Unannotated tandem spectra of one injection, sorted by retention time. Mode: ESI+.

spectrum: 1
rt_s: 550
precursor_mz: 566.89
masses: [121.82,158.96,159.97,184.93,226.53,226.61,226.95,233.76,294.94,362.92,363.91,383.49,430.91,431.92,498.90,564.36,564.89,565.35]
heights: [22,42,17,17,25,21,90,24,50,100,21,33,91,22,23,19,22,18]

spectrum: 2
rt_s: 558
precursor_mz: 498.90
masses: [116.90,129.20,137.63,145.25,164.93,184.89,189.09,208.70,226.95,227.95,228.96,263.13,294.94,362.92,430.94,496.24,496.30,497.39]
heights: [7,6,6,6,7,9,6,7,100,6,9,6,12,28,6,7,6,10]

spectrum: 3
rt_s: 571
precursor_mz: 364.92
masses: [90.13,90.98,95.09,103.20,158.96,226.95,227.64,229.85,264.97,321.21,327.46,343.74,362.24,363.24,363.31,364.62,365.08,365.14]
heights: [5,6,8,6,14,100,6,6,7,6,8,6,6,6,6,8,8,33]

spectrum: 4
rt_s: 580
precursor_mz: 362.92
masses: [90.98,103.05,115.44,145.18,158.96,184.86,226.33,226.95,227.08,227.46,227.95,237.11,291.21,360.33,361.20,361.30,363.18,363.24]
heights: [24,21,21,26,87,12,24,100,7,22,45,30,19,14,9,32,23,31]

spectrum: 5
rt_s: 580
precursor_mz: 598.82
masses: [158.96,191.07,226.95,243.93,263.11,294.93,341.36,362.92,364.94,387.04,399.20,430.91,463.11,498.89,566.89,595.40,596.42,597.32]
heights: [26,32,100,25,45,37,24,40,33,26,25,46,40,45,28,31,25,25]

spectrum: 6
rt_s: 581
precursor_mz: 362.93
masses: [90.98,117.32,129.64,158.96,224.44,226.25,226.95,227.95,241.85,259.16,294.93,297.07,361.28,361.34,362.91,363.05,363.19,363.24]
heights: [19,11,15,38,17,13,100,14,13,16,13,11,15,20,11,19,16,12]

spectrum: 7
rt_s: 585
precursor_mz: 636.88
masses: [118.69,158.96,226.75,226.95,226.98,227.95,232.06,294.93,362.92,362.96,430.91,431.92,432.91,498.89,499.91,566.89,625.28,634.87]
heights: [18,49,16,91,23,20,16,20,37,16,100,25,17,62,25,46,20,48]

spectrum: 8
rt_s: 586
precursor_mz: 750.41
masses: [226.95,528.90,615.80,709.39,710.03,710.38,711.37,719.47,720.27,728.24,728.45,736.62,737.72,739.73,747.95,748.03,748.50,748.64]
heights: [49,37,36,100,37,43,51,44,39,44,43,38,37,41,40,37,66,43]

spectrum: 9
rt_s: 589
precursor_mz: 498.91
masses: [108.16,123.10,142.64,148.22,158.97,175.38,226.95,294.94,296.94,362.93,365.08,368.91,427.30,430.92,431.92,495.31,497.26,499.04]
heights: [9,9,8,10,46,9,100,16,10,21,8,11,9,22,10,9,9,9]

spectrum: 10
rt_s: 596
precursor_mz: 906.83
masses: [137.76,158.96,198.96,226.95,362.93,430.90,461.04,498.90,507.02,566.89,568.86,634.87,635.87,636.87,702.86,770.86,838.84,906.84]
heights: [15,36,18,100,33,15,20,30,15,43,16,36,17,18,33,21,23,16]

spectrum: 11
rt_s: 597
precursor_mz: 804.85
masses: [83.52,97.89,226.95,264.93,294.93,417.26,430.92,431.91,432.92,498.91,566.88,572.81,702.87,737.35,750.84,759.35,778.69,801.53]
heights: [22,18,100,32,20,21,59,21,20,21,21,21,26,26,24,19,21,28]

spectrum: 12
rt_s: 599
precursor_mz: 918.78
masses: [156.26,226.95,242.92,306.89,310.92,378.07,378.91,440.89,445.86,506.84,572.31,660.76,782.80,784.77,846.85,915.32,915.81,918.77]
heights: [63,54,54,75,56,58,73,77,54,54,68,51,59,56,69,51,56,100]

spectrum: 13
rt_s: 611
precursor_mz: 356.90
masses: [181.09,270.90,288.93,290.92,312.53,313.89,335.86,357.20]
heights: [26,31,100,26,48,34,21,30]

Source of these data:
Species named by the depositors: Homo sapiens
MS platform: maXis
Study: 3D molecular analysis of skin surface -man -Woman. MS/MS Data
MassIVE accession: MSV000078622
